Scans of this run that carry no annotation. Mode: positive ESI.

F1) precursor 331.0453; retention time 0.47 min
91.0564|63
114.8905|59
128.0004|98
136.9372|98
149.0216|57
150.0277|57
150.9771|109
154.0208|85
163.0481|60
166.9512|999
181.0655|188
198.0093|62
206.0842|71
207.0429|376
225.0540|239
233.0276|67
233.0828|167
243.0640|64
249.0307|209
249.0545|258
249.1509|139
251.0318|215
269.0450|398
271.0677|73
278.2244|55
287.0558|572
299.1345|105
314.1489|68

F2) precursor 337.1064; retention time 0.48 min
59.0638|45
94.9336|32
96.9200|15
96.9305|18
112.8953|70
114.8935|48
136.9422|80
136.9767|23
138.9388|105
140.9357|44
172.9064|25
178.8708|50
236.9138|98
238.9154|108
239.0471|13
239.1562|13
254.8546|76
255.0194|30
255.0668|46
255.0975|27
255.1244|30
255.1659|14
262.7712|27
277.0480|21
277.0805|28
277.1338|25
292.8854|24
337.1040|999

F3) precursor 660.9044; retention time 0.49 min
136.9402|386
160.9041|94
176.8760|162
218.9451|436
234.9094|97
234.9203|184
283.0503|161
284.8079|130
292.8681|104
294.8689|120
300.9458|601
316.9231|873
382.9492|273
398.9238|383
425.1322|432
464.7810|127
464.9407|122
464.9625|447
465.0314|207
480.8484|134
480.9265|619
496.9027|295
562.7684|258
562.9291|999
562.9989|362
578.9104|446
600.6597|128
600.8157|128

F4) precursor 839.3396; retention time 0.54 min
425.1358|497
453.1666|999
839.3401|126

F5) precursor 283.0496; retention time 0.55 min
107.0852|10
114.9598|6
114.9669|9
119.0473|24
119.0822|8
133.1056|7
149.0979|19
151.0332|11
151.0755|24
152.0342|7
152.0841|7
162.9985|10
167.0781|12
171.0217|13
177.0900|23
181.0801|8
209.1175|8
223.1145|23
223.1719|20
248.1352|15
251.1575|6
251.1715|9
265.1120|25
265.1890|33
265.2177|9
265.2292|6
266.1397|23
283.0484|999

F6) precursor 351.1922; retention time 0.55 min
57.0353|8
112.8938|8
123.1236|12
136.9457|25
167.1019|14
186.9933|27
203.1438|11
228.1673|12
252.9114|21
268.8227|26
269.0005|17
269.0251|17
269.0734|66
269.1158|30
283.0432|27
287.1555|18
291.0913|9
291.1528|14
333.0390|15
333.1768|10
333.2425|15
333.2657|15
334.1836|15
334.2043|15
334.2222|34
351.1954|999

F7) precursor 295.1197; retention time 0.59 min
105.0722|81
107.0837|105
109.0997|47
112.8979|108
119.0836|49
121.1049|44
123.0783|85
131.0818|65
133.0631|934
136.9397|93
137.0964|205
149.0234|177
149.1243|111
151.1087|69
158.0494|43
161.0922|86
161.1334|65
181.0874|46
193.1370|94
211.1190|66
221.1251|109
235.1365|69
249.2151|196
249.2376|54
250.8576|81
277.0998|132
277.2152|999
278.1883|113

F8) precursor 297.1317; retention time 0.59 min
57.0769|49
95.0836|50
105.0670|79
105.0818|46
107.0856|40
121.0337|64
122.0332|29
129.0520|37
133.0637|735
137.1256|30
145.1057|39
149.0223|999
150.0260|959
205.0847|170
206.0899|350
219.1677|38
223.1294|77
233.1485|30
237.0721|30
237.1439|70
237.1818|40
261.2168|63
279.1253|146
279.1568|49
279.1938|97
279.2371|32
279.2462|62
280.1620|491

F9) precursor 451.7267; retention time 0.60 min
235.1495|132
271.2086|107
353.0713|122
353.0899|41
415.2960|132
415.3319|88
416.3009|44
416.3255|999
433.3058|224
434.2979|225
434.3225|427

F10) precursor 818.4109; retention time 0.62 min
119.0848|94
135.0788|23
281.1372|53
387.1777|253
404.2042|167
415.2110|999
432.2375|577
818.4088|398

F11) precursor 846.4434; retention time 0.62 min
119.0852|125
135.0798|44
281.1378|106
295.1169|32
397.2015|35
415.2100|999
432.2364|540
846.4404|224

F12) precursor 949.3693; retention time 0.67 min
453.1658|999
475.1504|42
535.1671|337
867.3650|66
889.3525|122
949.3713|432

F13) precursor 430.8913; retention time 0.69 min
79.0552|26
105.0724|62
107.0869|54
119.0846|259
120.0892|45
133.0641|581
135.0834|97
151.0791|39
263.1271|53
269.1859|24
279.1218|174
280.1217|36
281.1400|122
281.1657|24
297.1304|278
297.1479|77
377.2849|38
395.1819|29
395.2727|34
395.2888|39
395.3045|75
396.1836|39
397.2018|48
413.2013|303
413.3001|27
413.3283|69
414.2047|172
415.2136|999

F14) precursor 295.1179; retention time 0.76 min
53.0430|59
79.0565|98
105.0724|220
109.1059|53
119.0831|49
121.1022|67
133.0652|863
135.1157|82
145.0529|49
149.1354|80
151.0754|48
151.1167|121
161.1287|116
162.1032|77
179.1112|54
179.1390|54
185.1306|55
193.1200|113
199.0288|86
217.1544|60
217.1960|75
249.2136|48
249.2262|112
277.1169|51
277.2200|999
278.1257|101
278.1839|93
295.1197|748

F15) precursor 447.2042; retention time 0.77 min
119.0844|112
120.0898|71
129.0532|16
133.1018|74
134.1033|40
135.0753|34
136.0811|16
143.0820|15
149.0955|32
150.0976|24
165.0327|45
175.0172|30
241.0610|43
273.2242|29
282.1466|26
296.1265|24
296.1594|29
297.1243|45
331.1267|27
353.1773|29
353.1920|51
387.1939|87
391.1021|19
391.1306|27
416.2126|68
429.3370|38
430.2313|460
447.2035|999

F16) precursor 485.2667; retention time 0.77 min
71.0614|445
404.3067|12
404.3308|9
414.3346|34
431.3198|19
432.3683|13
450.3541|48
467.3296|17
468.0881|10
485.2625|999

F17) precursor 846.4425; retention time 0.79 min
119.0851|89
135.0798|25
281.1374|70
397.1983|21
415.2098|999
432.2370|327
846.4415|172

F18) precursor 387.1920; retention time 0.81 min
83.0500|30
105.0709|28
133.0650|14
175.0148|199
227.0457|25
231.0768|32
257.0562|15
258.0605|26
275.0660|58
313.1176|94
314.1238|305
327.0765|23
331.1290|662
369.1915|27
370.1860|482
387.1938|999

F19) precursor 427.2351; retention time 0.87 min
59.0628|166
119.0861|9
262.9872|5
363.3283|9
373.3080|6
391.3261|17
392.2851|7
409.3315|8
410.3064|6
410.3258|12
427.2317|999

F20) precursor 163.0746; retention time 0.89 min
50.0170|23
51.0254|44
77.0395|484
105.0342|999
163.0757|870

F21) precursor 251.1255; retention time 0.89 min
77.0396|24
79.0533|27
105.0694|78
107.0920|26
133.0650|999
149.0220|201
177.0551|84
205.1155|31
209.1178|73
233.1839|63
251.1285|308

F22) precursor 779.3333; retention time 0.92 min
365.1364|688
381.1111|37
437.1945|999
779.3431|370

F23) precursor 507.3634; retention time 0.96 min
111.0931|34
219.1797|8
227.1236|19
230.2485|8
299.0643|7
335.1218|9
335.2519|7
337.2371|15
339.2550|113
364.2460|7
365.1557|7
395.0995|22
426.3393|11
447.1422|6
447.1767|13
448.1849|10
448.1936|10
451.1682|47
454.3497|14
471.3579|7
472.3329|18
472.3473|15
472.3745|7
475.3393|15
489.2642|9
489.3664|24
490.3485|33
507.3624|999

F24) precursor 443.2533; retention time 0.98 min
59.0624|274
100.1126|10
101.1066|12
119.0868|17
147.1162|15
263.1348|6
301.1356|6
323.2333|6
371.3419|7
389.3413|118
390.3176|6
390.3517|7
398.2118|13
407.3564|38
407.3872|6
408.3204|8
425.3657|21
426.2641|6
443.2528|999

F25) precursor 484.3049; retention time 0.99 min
88.1129|347
100.1134|17
119.0857|16
133.0855|17
149.1311|25
161.1311|17
261.2570|19
273.2549|21
279.2263|31
281.2306|18
291.2318|26
317.2490|23
319.2248|16
327.1993|68
333.2794|19
371.3291|32
385.3446|27
387.3341|26
389.3418|89
395.3291|40
403.3565|476
413.3404|396
431.3523|742
449.3631|501
467.3724|639
484.3059|999

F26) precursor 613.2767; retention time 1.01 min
301.1409|156
335.1258|999
596.1597|20
613.2730|166

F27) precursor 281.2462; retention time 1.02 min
55.0558|30
57.0741|28
83.0879|30
94.0369|29
107.0878|22
109.1036|40
121.0273|41
121.1038|38
122.0298|23
122.0440|25
123.0337|52
131.0886|28
133.0662|82
135.1137|40
139.1107|23
149.0225|527
150.0271|816
151.0284|999
163.1464|31
205.0856|49
206.0906|85
207.0903|224
245.2206|28
245.2297|21
253.2502|63
263.1991|27
263.2356|60
281.2478|362

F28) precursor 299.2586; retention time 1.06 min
57.0709|64
67.0535|33
69.0730|37
71.0901|50
79.0530|29
81.0738|40
83.0828|32
95.0836|49
97.1020|39
109.0985|28
121.1000|45
127.1058|26
130.9367|82
141.1289|95
147.1146|46
161.1303|31
165.1203|44
175.1478|32
179.1810|41
186.9996|137
245.2237|158
249.1897|30
253.2495|102
263.2347|171
267.1927|143
281.2491|999
282.1672|51
299.2590|392

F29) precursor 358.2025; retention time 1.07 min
59.0618|93
88.1099|37
91.0553|66
102.1240|40
115.0367|73
145.1021|61
149.0222|40
149.0942|37
173.1329|95
189.1640|48
221.1189|85
247.0546|55
253.1482|88
256.9619|292
263.2401|43
281.1956|55
281.2177|124
291.2410|45
305.2485|121
309.2070|239
309.2384|225
313.1427|198
323.1725|63
323.2611|250
341.0915|999
341.2215|128
341.2679|145
358.2007|792

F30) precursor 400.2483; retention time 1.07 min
88.0752|24
88.1128|999
133.0643|101
159.1146|35
187.1126|59
233.1158|155
299.1589|21
300.1616|21
337.1819|23
351.2497|48
383.1817|64
400.2465|656

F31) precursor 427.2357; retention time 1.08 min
59.0629|185
117.0654|6
119.0846|35
135.0787|17
178.0961|10
232.0979|7
290.1078|7
293.1436|22
313.1367|10
317.2399|8
341.1364|15
373.3182|8
409.2520|17
409.3203|17
410.2020|147
427.2344|999

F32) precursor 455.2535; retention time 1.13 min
59.0621|334
143.1201|14
342.0220|12
374.3106|10
391.3597|18
395.1348|8
397.2065|18
401.3361|8
414.2586|8
419.3471|12
437.3479|11
437.3690|8
437.3848|8
453.6952|8
455.2552|999

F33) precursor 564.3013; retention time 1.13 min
59.0617|9
104.1107|27
119.0851|45
133.0585|9
133.0690|6
133.0820|12
135.0882|18
146.9816|17
147.0438|21
149.0152|6
159.1125|10
277.2095|17
279.1233|51
367.1972|15
395.1711|20
395.2014|15
413.1964|116
457.1454|22
460.1803|22
461.2073|54
505.2322|277
505.2724|11
519.2303|17
529.2693|12
547.2662|126
547.2849|39
547.4044|41
564.3038|999

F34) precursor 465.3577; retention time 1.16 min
59.0631|69
117.0689|24
133.0673|50
181.0803|22
184.0773|29
301.1382|57
313.2584|29
383.3292|21
387.3257|53
388.3500|21
401.3375|96
401.3503|33
405.1663|999
405.3264|55
411.3144|77
411.3422|33
412.3279|50
429.3292|230
429.3511|110
429.3725|23
430.3042|23
430.3364|113
447.3515|324
447.3764|57
448.2774|46

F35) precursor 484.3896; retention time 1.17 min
88.1130|86
89.0613|38
133.0848|57
184.0716|39
259.2448|21
281.2476|28
291.2357|25
295.2284|23
315.2705|23
319.2301|27
327.2025|83
337.2375|28
367.3302|27
371.3243|24
385.3475|53
389.3375|67
389.3588|28
395.3290|52
403.3600|283
413.3397|229
421.3643|143
431.0809|27
431.3520|510
435.3017|27
449.3640|532
466.3602|40
467.3688|999
484.3886|889

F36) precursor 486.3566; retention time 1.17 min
71.0623|16
88.1128|379
95.0841|17
149.1309|18
259.2342|25
297.2386|20
335.2859|21
391.2927|15
397.3565|49
399.2361|31
399.2545|27
399.2902|16
405.3533|31
405.3731|87
409.3365|36
415.3579|341
423.3671|30
433.3648|265
450.3836|17
451.3007|17
451.3492|54
451.3751|126
451.3997|47
468.3822|25
469.2502|44
469.3520|38
469.3820|181
486.3564|999

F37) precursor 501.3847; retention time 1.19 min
59.0621|959
279.2298|50
399.2369|32
415.1976|57
419.1801|63
456.2770|34
457.1412|69
465.4030|35
483.3662|68
484.3577|137
501.3869|999

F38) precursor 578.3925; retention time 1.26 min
184.0727|137
502.3274|67
520.3396|999
578.3939|157

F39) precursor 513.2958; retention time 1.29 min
59.0621|85
71.0635|20
149.1287|19
184.0806|21
279.2326|31
281.2491|25
297.2404|16
299.2648|21
317.2732|16
327.2122|22
424.3708|75
442.3834|61
453.1573|23
453.1775|19
454.2272|93
454.2448|25
460.3723|39
460.3897|65
477.3902|50
478.3814|13
478.3996|63
495.3870|34
495.4082|65
496.3794|51
496.4056|53
505.3351|14
511.7038|14
513.3007|999

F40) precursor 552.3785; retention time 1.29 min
104.1068|27
184.0718|107
476.3122|69
494.3221|999
499.3751|29
517.3903|32
535.4088|36
552.3740|193

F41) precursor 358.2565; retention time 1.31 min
115.0394|52
133.0648|29
133.1008|24
137.0582|29
145.1003|24
147.1164|31
151.1128|22
161.0906|23
165.0545|30
173.1299|29
179.1086|60
193.1222|121
197.0811|29
211.1399|24
221.1181|112
249.1823|54
253.1427|152
256.9647|50
263.1999|25
277.1828|42
281.2089|303
291.2266|29
309.2044|999
323.2563|30
323.2899|57
341.0922|208
341.2662|66
358.2576|200

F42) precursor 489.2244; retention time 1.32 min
59.0631|208
105.0738|9
119.0853|56
120.0885|37
133.0646|13
135.0797|11
136.0842|5
159.1193|6
249.1103|7
416.1968|9
416.2197|72
416.2348|19
430.2799|14
445.3691|19
472.2742|156
472.3377|10
489.2291|999

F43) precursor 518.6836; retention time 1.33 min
86.1039|94
88.1076|163
104.1095|322
146.9829|256
159.0622|182
184.0714|767
263.2415|47
280.2427|97
313.2733|377
381.3013|240
401.2660|87
441.3067|61
455.1831|426
456.2079|216
457.2154|62
459.2480|999
473.1925|252
483.3071|95
483.3533|64
483.3728|302
500.3077|65
500.3225|129
500.3824|97
501.2675|162
501.3181|130
501.4414|130
502.3369|146

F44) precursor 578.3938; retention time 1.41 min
104.1073|22
184.0727|100
502.3279|68
520.3392|999
578.3925|150

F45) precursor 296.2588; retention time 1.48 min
121.0281|30
149.0231|999
205.0853|194
279.1609|203
296.2580|54

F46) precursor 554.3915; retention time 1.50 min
184.0733|276
478.3263|69
496.3394|999
554.3936|153

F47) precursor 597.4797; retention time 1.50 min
59.0624|74
104.1074|12
184.0719|85
201.1166|11
317.1182|36
319.1151|38
319.2271|27
431.1869|15
478.3329|47
496.3439|434
497.3186|10
497.3473|79
518.3151|25
521.3159|17
535.2922|58
537.3007|37
561.4808|40
562.4401|31
580.4039|13
580.4379|36
597.4803|999

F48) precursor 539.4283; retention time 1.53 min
129.0574|36
223.1690|34
245.2259|20
279.2298|41
293.2536|29
343.2726|37
347.3052|22
357.2841|26
359.2803|23
379.2789|64
391.3438|34
391.3616|95
392.3680|20
405.3666|31
407.3059|31
439.3733|25
457.4085|94
467.3719|45
468.3914|22
485.3852|24
485.4033|80
486.3971|72
503.4093|403
504.4097|196
521.4213|999
522.4221|184
539.4312|491

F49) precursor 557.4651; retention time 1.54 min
89.0605|97
133.0853|206
134.0886|61
177.1119|97
178.1148|51
184.0738|27
221.1371|35
223.1702|23
283.1722|21
327.1992|29
328.2068|21
371.2285|430
372.2317|676
376.3620|38
380.2862|39
391.3614|34
392.3587|70
394.3817|25
406.3751|33
416.2840|29
486.3946|26
498.3453|104
499.3481|369
504.4130|284
522.4219|999
526.3047|68
527.3064|50
540.4315|552

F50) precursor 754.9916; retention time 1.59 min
104.1082|39
184.0740|77
459.2513|214
478.3235|54
478.3468|27
496.3402|745
518.3184|999
599.4344|28
754.9869|623

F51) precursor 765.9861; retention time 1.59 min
459.2463|219
518.3197|999
765.9849|265

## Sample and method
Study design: Tibialis anterior muscle from wild type mice and mdx/mTR mice, a model of muscular dystrophy, was profiled by metabolomics and shotgun lipidomics. The two genotype groups (6 mice each) are compared.
Method: positive mode
Run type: pooled QC
Dataset: Metabolomics Workbench ST000753 - GNPS - Comparison of the metabolome and lipidome of wild type and mdx/mTR mice
